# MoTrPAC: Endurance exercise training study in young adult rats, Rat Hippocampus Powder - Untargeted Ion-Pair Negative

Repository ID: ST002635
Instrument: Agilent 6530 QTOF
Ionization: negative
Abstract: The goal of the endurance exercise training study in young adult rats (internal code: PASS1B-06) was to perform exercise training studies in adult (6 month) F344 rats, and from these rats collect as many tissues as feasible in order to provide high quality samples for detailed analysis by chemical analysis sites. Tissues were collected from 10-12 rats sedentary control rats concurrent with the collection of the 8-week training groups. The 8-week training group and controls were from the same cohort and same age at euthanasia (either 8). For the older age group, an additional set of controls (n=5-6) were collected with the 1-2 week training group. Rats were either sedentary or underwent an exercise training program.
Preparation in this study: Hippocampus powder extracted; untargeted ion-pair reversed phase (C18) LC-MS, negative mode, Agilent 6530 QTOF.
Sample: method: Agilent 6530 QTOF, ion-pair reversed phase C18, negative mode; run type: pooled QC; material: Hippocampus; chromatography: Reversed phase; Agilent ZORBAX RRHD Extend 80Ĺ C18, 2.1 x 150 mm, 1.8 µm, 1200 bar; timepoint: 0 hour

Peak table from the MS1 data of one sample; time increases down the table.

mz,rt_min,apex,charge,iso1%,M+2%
662.990,12.17,1.9e3,-,-,-
498.985,12.17,1.6e3,-,-,-
459.970,12.17,1.2e3,-,-,-
747.965,12.17,1.1e3,-,-,-
786.983,12.17,9.8e2,-,-,-
219.977,12.17,9.7e2,-,-,-
709.022,12.17,9.6e2,-,-,-
621.002,12.19,2.0e3,1,24,-
456.995,12.19,1.8e3,-,-,-
638.976,12.19,1.1e3,-,-,-
501.959,12.19,1.0e3,-,-,-
374.992,12.20,2.0e3,-,-,-
507.976,12.20,1.8e3,-,-,-
217.003,12.20,1.5e3,-,-,-
243.900,12.20,1.2e3,-,-,-
464.019,12.20,1.0e3,-,-,-
225.927,12.22,3.1e3,-,-,-
674.954,12.22,1.1e3,-,-,-
389.241,12.24,1.7e3,-,-,-
340.995,12.24,9.8e2,-,-,-
468.962,12.24,9.6e2,-,-,-
395.884,12.24,9.6e2,-,-,-
430.329,12.29,2.0e3,1,33,-
119.036,12.29,1.7e3,-,-,-
367.334,12.29,9.6e2,-,-,-
386.233,12.30,9.7e2,-,-,-
262.977,12.32,1.3e3,-,-,-
541.196,12.32,1.3e3,-,-,-
427.355,12.32,1.3e3,-,-,-
276.991,12.34,1.5e3,-,-,-
380.281,12.34,9.9e2,-,-,-
650.814,12.35,1.1e3,-,-,-
210.150,12.37,1.3e3,-,-,-
850.166,12.42,1.1e3,1,38,-
305.023,12.44,1.2e3,-,-,-
924.127,12.45,1.2e3,-,-,-
754.171,12.45,1.1e3,-,-,-
1094.081,12.45,1.0e3,-,-,-
1009.103,12.49,1.3e3,-,-,-
507.977,12.49,1.2e3,-,-,-
395.882,12.49,1.1e3,-,-,-
839.148,12.49,9.5e2,-,-,-
294.983,12.55,2.2e3,-,-,-
587.008,12.57,1.2e3,-,-,-
735.792,12.57,1.2e3,-,-,-
605.034,12.59,9.7e2,-,-,-
497.061,12.59,9.6e2,-,-,-
549.019,12.60,1.0e3,-,-,-
990.725,12.60,9.8e2,-,-,-
905.747,12.62,1.1e3,-,-,-
514.284,12.65,3.8e3,-,-,-
484.374,12.67,1.5e3,-,-,-
597.247,12.67,1.1e3,-,-,-
820.770,12.67,9.8e2,-,-,-
377.191,12.69,1.0e3,-,-,-
556.983,12.72,1.2e3,-,-,-
615.018,12.72,1.1e3,-,-,-
513.993,12.74,1.5e3,-,-,-
703.041,12.74,1.1e3,-,-,-
677.022,12.75,1.4e3,-,-,-
591.039,12.75,1.1e3,-,-,-
767.029,12.75,1.0e3,-,-,-
617.017,12.77,1.2e3,-,-,-
616.291,12.77,1.0e3,-,-,-
685.037,12.79,1.3e3,-,-,-
636.009,12.79,1.2e3,-,-,-
683.040,12.80,1.2e3,-,-,-
575.042,12.80,1.0e3,-,-,-
671.021,12.82,1.7e3,-,-,-
597.025,12.82,1.3e3,-,-,-
339.302,12.82,1.3e3,-,-,-
864.181,12.83,3.7e3,1,31,-
886.164,12.83,1.3e3,-,-,-
559.030,12.83,1.2e3,-,-,-
571.034,12.83,1.2e3,-,-,-
507.375,12.83,1.1e3,-,-,-
583.035,12.83,9.9e2,-,-,-
487.024,12.83,9.8e2,-,-,-
645.031,12.85,1.5e3,-,-,-
673.041,12.85,1.3e3,-,-,-
661.034,12.85,1.2e3,-,-,-
577.035,12.87,1.4e3,-,-,-
431.287,12.87,1.2e3,-,-,-
533.033,12.87,1.2e3,-,-,-
605.041,12.87,1.1e3,-,-,-
757.048,12.87,1.0e3,-,-,-
753.026,12.87,1.0e3,-,-,-
601.034,12.87,1.0e3,-,-,-
425.339,12.88,1.6e3,-,-,-
567.022,12.88,1.4e3,-,-,-
811.050,12.88,1.4e3,-,-,-
733.030,12.88,1.4e3,-,-,-
773.034,12.88,9.6e2,-,-,-
547.038,12.90,1.3e3,-,-,-
717.029,12.90,1.2e3,-,-,-
724.040,12.90,9.6e2,-,-,-
675.029,12.92,1.6e3,-,-,-
474.981,12.92,1.2e3,-,-,-
400.245,12.92,1.1e3,-,-,-
519.021,12.92,1.1e3,-,-,-
775.039,12.92,1.0e3,-,-,-
609.039,12.93,1.6e3,-,-,-
755.042,12.93,1.4e3,-,-,-
777.018,12.93,1.1e3,-,-,-
541.028,12.95,1.2e3,-,-,-
596.001,12.95,1.2e3,-,-,-
141.017,12.95,1.1e3,-,-,-
689.036,12.97,2.1e3,-,-,-
663.035,12.97,1.9e3,-,-,-
741.033,12.97,1.9e3,-,-,-
703.035,12.97,1.6e3,-,-,-
789.035,12.97,1.4e3,-,-,-
806.030,12.97,1.1e3,-,-,-
698.026,12.97,1.0e3,-,-,-
663.024,12.98,1.5e3,-,-,-
501.030,12.98,1.1e3,-,-,-
713.029,13.00,1.9e3,-,-,-
655.037,13.00,1.6e3,-,-,-
707.042,13.00,1.4e3,-,-,-
763.028,13.00,1.3e3,-,-,-
791.034,13.00,1.2e3,-,-,-
555.026,13.00,1.1e3,-,-,-
549.034,13.00,1.1e3,-,-,-
865.052,13.00,1.0e3,-,-,-
473.010,13.00,9.8e2,-,-,-
558.329,13.02,3.9e3,-,-,-
428.277,13.02,2.3e3,-,-,-
555.353,13.02,2.1e3,-,-,-
511.017,13.02,1.9e3,-,-,-
755.030,13.02,1.7e3,-,-,-
765.048,13.02,1.6e3,1,49,-
719.055,13.02,1.6e3,-,-,-
577.029,13.02,1.4e3,-,-,-
823.052,13.02,1.2e3,-,-,-
615.032,13.03,2.1e3,1,47,-
554.008,13.03,1.5e3,-,-,-
835.034,13.03,1.4e3,-,-,-
831.032,13.03,1.4e3,-,-,-
563.029,13.03,1.3e3,-,-,-
715.042,13.05,2.0e3,-,-,-
809.050,13.05,1.5e3,-,-,-
527.035,13.05,1.0e3,-,-,-
723.034,13.07,1.6e3,-,-,-
787.036,13.07,1.6e3,-,-,-
565.027,13.07,1.4e3,-,-,-
636.025,13.07,1.3e3,-,-,-
825.040,13.07,1.2e3,-,-,-
879.043,13.07,1.1e3,-,-,-
857.041,13.07,1.0e3,-,-,-
401.339,13.08,2.4e3,-,-,-
553.015,13.08,1.3e3,-,-,-
545.030,13.08,1.3e3,-,-,-
529.031,13.08,1.1e3,-,-,-
895.057,13.08,1.1e3,-,-,-
764.039,13.08,1.0e3,-,-,-
590.040,13.08,9.9e2,-,-,-
588.028,13.08,9.8e2,-,-,-
953.045,13.10,1.9e3,-,-,-
143.108,13.10,1.8e3,-,-,-
779.040,13.10,1.6e3,-,-,-
385.271,13.10,1.5e3,-,-,-
881.055,13.10,1.1e3,-,-,-
389.117,13.10,1.0e3,-,-,-
929.050,13.10,1.0e3,-,-,-
640.045,13.10,9.9e2,-,-,-
591.035,13.12,1.7e3,-,-,-
722.047,13.12,1.2e3,-,-,-
664.044,13.12,9.6e2,-,-,-
717.043,13.13,2.4e3,-,-,-
733.046,13.13,2.0e3,-,-,-
763.031,13.13,1.9e3,-,-,-
811.041,13.13,1.7e3,-,-,-
607.038,13.13,1.6e3,-,-,-
777.048,13.13,1.6e3,-,-,-
537.030,13.13,1.4e3,-,-,-
879.056,13.13,1.3e3,-,-,-
513.021,13.13,1.2e3,-,-,-
915.043,13.13,1.1e3,-,-,-
497.022,13.13,1.1e3,-,-,-
690.042,13.13,1.0e3,-,-,-
680.036,13.13,1.0e3,-,-,-
481.026,13.13,9.8e2,-,-,-
650.030,13.13,9.5e2,-,-,-
675.038,13.15,2.3e3,-,-,-
659.042,13.15,2.3e3,-,-,-
749.049,13.15,2.1e3,-,-,-
621.033,13.15,2.1e3,-,-,-
655.038,13.15,1.9e3,1,51,-
711.039,13.15,1.8e3,-,-,-
605.033,13.15,1.7e3,-,-,-
583.038,13.15,1.6e3,-,-,-
839.040,13.15,1.6e3,-,-,-
587.030,13.15,1.4e3,-,-,-
859.058,13.15,1.3e3,-,-,-
710.042,13.15,1.3e3,-,-,-
712.051,13.15,1.3e3,-,-,-
985.001,13.15,1.2e3,-,-,-
525.026,13.15,1.2e3,-,-,-
624.034,13.15,1.2e3,-,-,-
826.023,13.15,1.2e3,-,-,-
927.052,13.15,1.0e3,-,-,-
945.060,13.15,9.6e2,-,-,-
735.034,13.17,1.8e3,1,54,-
567.025,13.17,1.4e3,-,-,-
525.035,13.17,1.2e3,-,-,-
919.025,13.17,1.1e3,-,-,-
804.029,13.17,1.0e3,-,-,-
726.048,13.17,9.7e2,-,-,-
469.029,13.18,2.4e3,-,-,-
699.036,13.18,1.6e3,-,-,-
460.155,13.18,1.6e3,-,-,-
561.034,13.18,1.5e3,-,-,-
463.130,13.18,1.5e3,-,-,-
907.051,13.18,1.4e3,-,-,-
614.028,13.18,1.3e3,-,-,-
543.025,13.18,1.3e3,-,-,-
662.027,13.18,1.1e3,-,-,-
738.034,13.18,1.0e3,-,-,-
669.032,13.20,2.4e3,-,-,-
759.036,13.20,2.2e3,-,-,-
793.050,13.20,1.7e3,-,-,-
599.025,13.20,1.6e3,-,-,-
565.035,13.20,1.6e3,-,-,-
559.041,13.20,1.3e3,-,-,-
628.029,13.20,1.3e3,-,-,-
547.028,13.20,1.3e3,-,-,-
539.030,13.20,1.2e3,-,-,-
714.038,13.20,1.2e3,-,-,-
521.013,13.20,1.1e3,-,-,-
668.049,13.20,1.1e3,-,-,-
790.037,13.20,1.0e3,-,-,-
645.031,13.22,2.8e3,-,-,-
667.031,13.22,2.1e3,-,-,-
743.042,13.22,2.0e3,-,-,-
797.035,13.22,1.9e3,-,-,-
861.048,13.22,1.6e3,-,-,-
533.025,13.22,1.6e3,-,-,-
855.043,13.22,1.5e3,-,-,-
921.046,13.22,1.4e3,-,-,-
694.032,13.22,1.4e3,-,-,-
662.043,13.22,1.1e3,-,-,-
728.037,13.22,1.1e3,-,-,-
595.030,13.23,2.4e3,-,-,-
609.039,13.23,2.2e3,-,-,-
849.057,13.23,1.8e3,1,53,-
581.027,13.23,1.7e3,-,-,-
873.047,13.23,1.6e3,-,-,-
543.031,13.23,1.5e3,-,-,-
776.050,13.23,1.4e3,-,-,-
632.030,13.23,1.4e3,-,-,-
585.027,13.23,1.4e3,-,-,-
780.044,13.23,1.4e3,-,-,-
917.055,13.23,1.3e3,-,-,-
514.006,13.23,1.2e3,-,-,-
935.049,13.23,1.1e3,-,-,-
716.047,13.23,1.0e3,-,-,-
703.042,13.25,2.6e3,-,-,-
617.031,13.25,2.2e3,-,-,-
801.043,13.25,2.2e3,-,-,-
833.043,13.25,2.0e3,-,-,-
596.006,13.25,1.5e3,-,-,-
867.047,13.25,1.4e3,-,-,-
913.046,13.25,1.3e3,-,-,-
658.028,13.25,1.3e3,-,-,-
606.016,13.25,1.3e3,-,-,-
722.034,13.25,1.3e3,-,-,-
864.053,13.25,1.1e3,-,-,-
965.061,13.25,9.6e2,-,-,-
817.041,13.27,2.4e3,-,-,-
615.034,13.27,2.3e3,-,-,-
637.035,13.27,2.3e3,-,-,-
749.040,13.27,2.0e3,-,-,-
579.035,13.27,1.8e3,-,-,-
843.032,13.27,1.7e3,-,-,-
688.035,13.27,1.6e3,-,-,-
390.001,13.27,1.5e3,-,-,-
680.039,13.27,1.4e3,-,-,-
553.025,13.27,1.4e3,-,-,-
742.050,13.27,1.3e3,-,-,-
820.037,13.27,1.2e3,-,-,-
937.055,13.27,1.1e3,-,-,-
806.049,13.27,1.1e3,-,-,-
842.063,13.27,1.1e3,-,-,-
634.043,13.27,1.1e3,-,-,-
967.061,13.27,1.0e3,-,-,-
593.026,13.28,2.9e3,-,-,-
613.028,13.28,2.7e3,-,-,-
611.036,13.28,2.2e3,-,-,-
623.033,13.28,2.1e3,-,-,-
847.055,13.28,1.8e3,-,-,-
859.044,13.28,1.6e3,-,-,-
899.048,13.28,1.5e3,-,-,-
698.043,13.28,1.3e3,-,-,-
531.023,13.28,1.2e3,-,-,-
923.048,13.28,1.1e3,-,-,-
828.043,13.28,1.1e3,-,-,-
618.020,13.28,1.0e3,-,-,-
767.036,13.30,2.2e3,-,-,-
627.031,13.30,2.2e3,-,-,-
605.024,13.30,2.1e3,-,-,-
661.032,13.30,2.1e3,-,-,-
795.052,13.30,1.9e3,-,-,-
549.023,13.30,1.8e3,-,-,-
863.062,13.30,1.7e3,-,-,-
537.021,13.30,1.6e3,-,-,-
925.066,13.30,1.5e3,-,-,-
814.032,13.30,1.2e3,-,-,-
594.047,13.30,1.0e3,-,-,-
63.994,13.30,1.0e3,-,-,-
586.034,13.30,9.5e2,-,-,-
641.034,13.32,2.6e3,1,54,89
711.038,13.32,2.4e3,-,-,-
551.030,13.32,2.2e3,-,-,-
571.019,13.32,1.8e3,-,-,-
868.058,13.32,1.7e3,-,-,-
511.023,13.32,1.6e3,-,-,-
575.029,13.32,1.5e3,-,-,-
760.035,13.32,1.3e3,-,-,-
788.039,13.32,1.3e3,-,-,-
933.057,13.32,1.1e3,-,-,-
665.037,13.33,2.9e3,-,-,-
651.032,13.33,2.9e3,-,-,-
735.048,13.33,2.7e3,-,-,-
779.042,13.33,2.4e3,-,-,-
667.038,13.33,1.9e3,-,-,-
497.241,13.33,1.5e3,-,-,-
601.323,13.33,1.3e3,-,-,-
941.061,13.33,1.1e3,-,-,-
931.046,13.33,1.1e3,-,-,-
650.012,13.33,1.1e3,-,-,-
738.048,13.33,9.9e2,-,-,-
853.044,13.35,2.1e3,-,-,-
883.052,13.35,1.8e3,-,-,-
519.026,13.35,1.6e3,-,-,-
692.045,13.35,1.5e3,-,-,-
555.009,13.35,1.4e3,-,-,-
800.036,13.35,1.3e3,-,-,-
804.058,13.35,1.3e3,-,-,-
949.050,13.35,1.2e3,-,-,-
739.044,13.37,3.0e3,-,-,-
723.041,13.37,2.8e3,-,-,-
817.053,13.37,2.7e3,-,-,-
765.046,13.37,2.4e3,-,-,-
569.021,13.37,2.3e3,-,-,-
821.041,13.37,2.2e3,1,41,-
611.028,13.37,2.1e3,1,61,-
579.024,13.37,1.9e3,1,44,-
688.046,13.37,1.5e3,-,-,-
891.049,13.37,1.5e3,-,-,-
798.054,13.37,1.5e3,-,-,-
790.047,13.37,1.4e3,-,-,-
628.040,13.37,1.3e3,-,-,-
463.016,13.37,1.3e3,-,-,-
624.027,13.37,1.2e3,-,-,-
495.007,13.37,1.1e3,-,-,-
838.052,13.37,1.1e3,-,-,-
666.023,13.37,1.1e3,-,-,-
622.040,13.37,1.0e3,-,-,-
513.018,13.37,1.0e3,-,-,-
977.042,13.37,9.9e2,-,-,-
679.037,13.38,3.3e3,-,-,-
633.034,13.38,3.2e3,-,-,-
693.035,13.38,3.0e3,-,-,-
659.037,13.38,2.7e3,-,-,-
675.040,13.38,2.6e3,-,-,-
655.038,13.38,2.4e3,-,-,-
629.036,13.38,2.1e3,-,-,-
879.062,13.38,1.9e3,-,-,-
895.049,13.38,1.8e3,-,-,-
899.060,13.38,1.8e3,-,-,-
559.032,13.38,1.7e3,-,-,-
750.041,13.38,1.6e3,-,-,-
678.025,13.38,1.5e3,-,-,-
901.050,13.38,1.5e3,-,-,-
752.050,13.38,1.4e3,-,-,-
674.051,13.38,1.4e3,-,-,-
927.058,13.38,1.4e3,-,-,-
592.044,13.38,1.3e3,-,-,-
931.058,13.38,1.2e3,-,-,-
738.037,13.38,1.2e3,-,-,-
951.057,13.38,1.1e3,-,-,-
745.040,13.40,2.8e3,-,-,-
689.039,13.40,2.7e3,-,-,-
657.036,13.40,2.6e3,-,-,-
855.047,13.40,2.1e3,-,-,-
685.038,13.40,2.0e3,-,-,-
563.025,13.40,1.9e3,-,-,-
871.061,13.40,1.9e3,-,-,-
897.049,13.40,1.7e3,-,-,-
555.018,13.40,1.6e3,-,-,-
718.040,13.40,1.5e3,-,-,-
796.044,13.40,1.4e3,-,-,-
589.036,13.40,1.3e3,-,-,-
929.049,13.40,1.2e3,-,-,-
792.038,13.40,1.2e3,-,-,-
959.060,13.40,9.8e2,-,-,-
763.041,13.42,3.0e3,-,-,-
587.018,13.42,2.7e3,-,-,-
849.057,13.42,2.3e3,-,-,-
845.045,13.42,2.1e3,-,-,-
